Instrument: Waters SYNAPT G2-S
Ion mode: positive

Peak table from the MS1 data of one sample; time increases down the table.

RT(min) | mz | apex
19.53 | 359.243 | 1.3e2
19.55 | 161.041 | 2.3e2
19.55 | 274.974 | 2.2e2
19.55 | 694.181 | 1.8e2
19.57 | 551.631 | 2.2e2
19.57 | 182.189 | 2.2e2
19.57 | 243.986 | 2.1e2
19.57 | 181.170 | 1.6e2
19.57 | 189.112 | 1.6e2
19.57 | 835.226 | 1.5e2
19.57 | 303.051 | 1.5e2
19.57 | 100.980 | 1.4e2
19.57 | 298.978 | 1.4e2
19.57 | 140.989 | 1.4e2
19.58 | 167.155 | 2.1e2
19.58 | 260.997 | 1.9e2
19.58 | 280.095 | 1.6e2
19.58 | 303.020 | 1.6e2
19.58 | 207.123 | 1.4e2
19.58 | 415.955 | 1.4e2
19.60 | 800.253 | 1.7e2
19.60 | 562.977 | 1.6e2
19.60 | 139.123 | 1.6e2
19.60 | 183.999 | 1.5e2
19.62 | 278.953 | 2.0e2
19.62 | 200.973 | 1.9e2
19.62 | 731.135 | 1.4e2
19.65 | 309.012 | 3.3e2
19.65 | 267.035 | 2.7e2
19.65 | 258.965 | 2.4e2
19.65 | 375.207 | 1.7e2
19.65 | 146.165 | 1.6e2
19.65 | 346.307 | 1.4e2
19.66 | 515.532 | 4.4e2
19.66 | 244.022 | 3.6e2
19.66 | 245.015 | 3.0e2
19.66 | 170.128 | 2.4e2
19.68 | 550.622 | 2.9e2
19.68 | 102.011 | 2.0e2
19.68 | 170.067 | 1.5e2
